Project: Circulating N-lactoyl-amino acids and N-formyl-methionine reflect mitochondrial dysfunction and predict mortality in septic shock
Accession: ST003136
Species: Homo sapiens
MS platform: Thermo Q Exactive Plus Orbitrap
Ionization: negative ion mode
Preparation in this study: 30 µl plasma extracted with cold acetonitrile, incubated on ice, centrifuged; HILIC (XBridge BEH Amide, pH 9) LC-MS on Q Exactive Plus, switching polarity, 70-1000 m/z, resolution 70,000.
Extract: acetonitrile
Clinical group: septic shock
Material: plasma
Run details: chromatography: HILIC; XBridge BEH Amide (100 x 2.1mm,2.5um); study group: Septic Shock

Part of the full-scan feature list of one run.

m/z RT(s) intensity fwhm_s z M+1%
121.102 97 6.8e5 5 - -
464.162 97 6.0e5 5 1 20
247.083 97 5.0e5 6 - -
211.134 97 4.9e5 6 - -
253.145 97 4.4e5 6 - -
496.274 97 4.4e5 5 1 35
163.076 97 3.9e5 8 - -
201.150 97 3.7e5 6 - -
790.563 97 3.4e5 6 1 50
221.082 97 3.1e5 5 - -
183.103 97 2.7e5 6 - -
128.035 97 2.6e5 7 - -
857.518 97 2.3e5 3 - -
199.134 97 2.3e5 5 - -
278.606 97 2.0e5 7 - -
266.131 97 2.0e5 7 - -
861.550 97 1.9e5 6 - -
91.056 97 1.7e5 3 - -
170.074 97 1.7e5 5 - -
266.607 97 1.6e5 5 - -
205.135 97 1.6e5 5 - -
327.218 97 1.6e5 6 - -
234.077 97 1.4e5 5 - -
353.127 97 1.3e5 16 - -
833.519 97 1.3e5 5 - -
254.073 97 1.1e5 12 - -
509.384 97 1.1e5 6 - -
311.223 97 1.0e5 10 - -
431.211 97 9.5e4 5 - -
535.400 97 9.3e4 7 - -
233.057 97 8.2e4 6 - -
199.098 97 7.6e4 7 - -
265.075 97 7.5e4 6 - -
201.113 97 5.7e4 9 - -
152.035 97 5.4e4 14 - -
111.009 97 5.2e4 25 - -
98.025 98 6.0e5 21 - -
445.190 98 4.9e5 9 1 25
556.331 98 4.8e5 5 - -
759.566 98 4.4e5 6 1 47
761.581 98 4.3e5 6 1 47
173.118 98 3.5e5 7 - -
134.895 98 3.1e5 5 - -
209.118 98 3.0e5 7 - -
548.182 98 3.0e5 5 1 39
567.215 98 2.8e5 5 - -
202.051 98 2.7e5 5 - -
423.239 98 2.6e5 7 1 28
553.236 98 2.4e5 5 - -
427.216 98 2.1e5 6 - -
233.067 98 2.1e5 5 - -
430.295 98 2.0e5 5 - -
733.550 98 1.7e5 6 - -
263.129 98 1.6e5 6 - -
398.137 98 1.5e5 6 - -
577.375 98 1.5e5 5 - -
439.374 98 1.3e5 3 - -
222.105 98 1.2e5 13 - -
136.891 98 1.2e5 5 - -
432.311 98 1.2e5 5 - -
787.597 98 1.1e5 5 - -
449.328 98 1.1e5 3 - -
569.211 98 9.4e4 6 - -
593.370 98 8.0e4 5 - -
96.960 98 7.8e4 7 - -
461.328 98 7.5e4 8 - -
130.974 99 6.4e5 11 - -
582.378 99 5.9e5 6 1 32
399.132 99 4.3e5 9 - -
466.199 99 3.4e5 8 - -
527.158 99 3.3e5 4 - -
85.030 99 2.5e5 19 - -
222.114 99 2.0e5 5 - -
502.163 99 1.6e5 5 - -
569.231 99 1.5e5 5 - -
565.362 99 8.9e4 5 - -
424.198 99 6.3e4 6 - -
580.362 100 6.1e5 6 1 31
353.068 100 4.6e5 7 1 15
177.041 100 2.6e5 12 - -
602.346 100 2.3e5 7 - -
600.285 100 2.3e5 6 - -
336.160 100 2.0e5 6 - -
299.639 100 1.9e5 6 - -
329.650 100 1.8e5 5 - -
309.078 100 1.4e5 6 - -
499.189 100 1.1e5 6 - -
209.082 100 6.2e4 7 - -
136.052 100 4.1e4 11 - -
537.331 101 6.2e5 6 1 27
375.113 101 4.3e5 5 1 20
524.279 101 2.1e5 6 - -
510.253 101 1.8e5 6 - -
372.074 101 1.7e5 6 - -
646.220 101 1.5e5 4 - -
561.331 101 1.4e5 4 - -
210.093 101 1.1e5 6 - -
563.347 101 8.4e4 7 - -
117.071 101 7.5e4 6 - -
211.098 101 7.2e4 7 - -
253.615 101 5.9e4 6 - -
468.203 101 4.0e4 7 - -
372.121 101 3.8e4 8 - -
83.025 102 6.2e5 5 - -
480.309 102 2.1e5 5 - -
374.082 102 2.1e5 6 - -
552.332 102 2.0e5 5 - -
557.320 102 1.8e5 6 - -
478.295 102 1.6e5 5 - -
300.200 102 1.2e5 5 - -
370.637 102 1.1e5 5 - -
261.631 102 9.8e4 7 - -
540.331 102 7.9e4 5 - -
129.041 102 7.0e4 8 - -
576.231 102 5.3e4 6 - -
92.026 102 5.0e4 11 - -
423.137 102 4.4e4 23 - -
255.115 102 3.9e4 11 - -
262.070 104 2.9e5 39 2 25
476.279 104 2.1e5 5 - -
452.279 104 1.1e5 6 - -
161.914 104 5.4e4 8 - -
110.958 105 2.4e5 11 - -
146.966 106 7.8e5 9 - -
373.117 106 4.7e5 9 1 14
819.552 106 9.5e4 12 1 53
821.567 106 7.5e4 12 - -
843.552 106 4.4e4 7 - -
847.582 106 3.5e4 11 - -
220.887 106 2.9e4 5 - -
401.111 107 2.8e5 13 1 17
440.184 107 2.7e5 13 1 21
214.034 107 7.2e4 11 - -
400.118 107 5.6e4 13 - -
191.056 107 4.1e4 6 - -
74.033 107 3.3e4 7 - -
207.066 107 2.9e4 6 - -
133.992 108 6.0e5 5 - -
129.092 108 3.4e5 19 - -
211.059 108 2.5e5 17 - -
129.031 108 1.2e5 12 - -
263.023 108 8.1e4 13 - -
433.101 108 6.6e4 8 - -
128.072 108 6.3e4 12 - -
169.018 108 5.0e4 12 - -
446.194 108 4.3e4 8 - -
164.035 110 2.0e5 19 - -
129.008 110 1.8e5 8 - -
129.106 110 1.4e5 15 - -
498.328 110 5.7e4 6 - -
294.126 110 4.4e4 13 - -
430.127 110 3.4e4 11 - -
394.056 111 2.5e5 12 1 16
299.639 111 1.3e5 18 2 26
268.997 111 1.2e5 12 - -
488.160 111 6.1e4 11 - -
461.123 111 5.5e4 10 - -
432.312 111 4.8e4 17 - -
307.104 111 4.3e4 5 - -
223.065 111 4.1e4 11 - -
257.070 111 4.0e4 13 - -
101.981 111 3.0e4 10 - -
114.020 112 7.7e5 11 1 7
133.992 112 7.7e5 8 1 4
117.030 112 3.3e5 11 - -
300.131 112 2.5e5 8 - -
233.064 112 1.4e5 10 - -
471.198 112 1.3e5 10 - -
600.285 112 1.1e5 20 1 39
405.206 112 9.2e4 12 - -
427.270 112 7.6e4 10 - -
336.662 112 6.3e4 6 - -
222.992 112 5.6e4 12 - -
200.093 112 4.3e4 30 - -
169.048 112 4.0e4 5 - -
109.029 112 3.1e4 21 - -
142.062 113 7.9e5 11 1 6
170.068 113 3.8e5 11 - -
179.058 113 3.4e5 20 1 11
331.061 113 2.2e5 11 - -
112.052 113 1.8e5 21 - -
468.188 113 1.6e5 11 1 25
124.052 113 1.4e5 12 - -
243.056 113 1.4e5 12 - -
171.103 113 1.4e5 48 - -
115.035 113 1.3e5 6 - -
115.043 113 9.3e4 17 - -
114.999 113 8.6e4 5 - -
130.066 113 8.6e4 16 - -
133.051 113 8.1e4 10 - -
80.965 113 6.8e4 11 - -
149.061 113 4.7e4 25 - -
309.090 113 4.4e4 23 - -
452.184 113 3.7e4 8 - -
116.035 113 3.3e4 48 - -
139.076 113 3.3e4 14 - -
87.045 114 5.5e5 23 - -
286.116 114 1.9e5 8 - -
234.042 114 1.8e5 25 - -
113.097 114 1.5e5 19 - -
